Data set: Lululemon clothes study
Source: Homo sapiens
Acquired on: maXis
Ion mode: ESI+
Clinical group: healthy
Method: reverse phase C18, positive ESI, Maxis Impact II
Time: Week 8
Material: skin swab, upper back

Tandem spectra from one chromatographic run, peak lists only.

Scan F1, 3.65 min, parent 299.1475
strong (>30%): 299.1444
medium (5-30%): 99.0425 107.0512 123.0448 124.0387 125.0966 133.0806 144.0876 163.0949 197.0746 211.0732 212.0706 215.0780 230.0376 237.1383 240.1470 265.1688 268.1313 279.1547 280.1559 281.1516 297.1321

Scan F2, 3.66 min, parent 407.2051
strong (>30%): 407.2068
medium (5-30%): 99.0433 171.0991 192.1408 227.1292 230.1252 235.0819 237.0831 238.1114 247.1128 251.1272 252.1256 265.1236 271.1201 293.1404 313.0940 332.6694 336.6842 364.2564 373.1868 391.1784 405.1920

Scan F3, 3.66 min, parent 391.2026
strong (>30%): 113.0592 123.0868 125.0976 157.0581 157.0881 157.1080 165.0514 165.1307 170.0937 185.0793 188.0961 203.0952 227.1258 245.0697 245.1362 256.1505 315.1093 359.2755 373.1598 373.1872 389.1459 389.2093

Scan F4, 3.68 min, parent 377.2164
strong (>30%): 217.1397 245.1347 341.1892 359.2026 375.2322
medium (5-30%): 98.1119 101.0450 105.0700 121.0624 125.0929 137.0949 144.1090 155.0925 165.0676 181.0510 189.1161 228.0723 231.1241 249.1894 339.2064 349.1556 375.1677

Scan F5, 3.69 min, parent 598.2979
strong (>30%): 111.0795 156.1110 167.0687 184.0714 211.0993 285.1779 351.1904 355.2213 535.3223 595.3401 596.3435 598.2983
medium (5-30%): 165.0538 165.0947 177.1069 193.1246 283.1738 309.1455 385.1571 474.2837 582.4144 595.3002

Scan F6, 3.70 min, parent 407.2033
strong (>30%): 407.2059
medium (5-30%): 93.0369 113.1290 119.0546 125.0966 132.1127 143.0853 148.0636 171.1002 172.1072 173.1512 189.1083 251.1271 252.1342 305.0853 324.1200 370.0371 373.2274 386.1685 391.2160 391.2475 405.2367

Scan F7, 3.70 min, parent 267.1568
strong (>30%): 267.1555
medium (5-30%): 95.0531 95.0880 97.1066 120.0959 139.1089 145.1100 150.0988 155.9817 161.1361 181.1261 183.1116 202.0737 206.1394 207.1041 213.1052 220.0968 221.0949 223.1756 225.1405 231.1412 233.1560

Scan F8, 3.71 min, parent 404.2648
strong (>30%): 404.2634
medium (5-30%): 101.0631 118.0471 139.1042 159.1178 161.0488 173.1121 177.0566 208.1486 222.1550 232.1065 234.1423 251.1234 255.1600 305.1284 332.1209 335.1838 349.1892 369.2155 385.2260 387.2125 402.2925

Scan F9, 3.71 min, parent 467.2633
strong (>30%): 109.0987 205.1398 217.1389 465.2413 467.2616
medium (5-30%): 109.0696 115.0668 121.0646 122.0703 160.0974 188.0987 217.1624 221.0772 222.1504 252.0552 254.1462 265.1366 289.1026 291.1223 351.1508 426.1179 449.2383

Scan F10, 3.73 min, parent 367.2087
strong (>30%): 113.0579 149.0298 159.0034 195.1029 196.1038 266.0973 329.9402 365.2010 367.2106
medium (5-30%): 134.0934 135.1146 166.0970 181.1397 218.1381 221.0893 225.1049 249.1437 251.0921 274.2081 291.2164 310.2429 354.1117

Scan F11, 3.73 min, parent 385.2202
strong (>30%): 385.2195
medium (5-30%): 109.0676 113.0614 133.0898 161.0617 165.0845 187.0952 203.1058 207.0041 249.0546 271.0875 303.1111 325.1754 332.1976 338.2320 354.1316 356.1608 365.2277 369.1724 369.2393 383.2182 383.3136

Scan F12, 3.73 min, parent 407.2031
strong (>30%): 121.1021 183.1447 237.1035 253.1697 405.2260 407.2074
medium (5-30%): 137.0591 139.1067 153.1273 155.0804 195.0995 201.0364 243.1532 252.1662 267.0532 276.1208 331.6860 347.2164 349.1711 389.1910 393.2257 405.1872
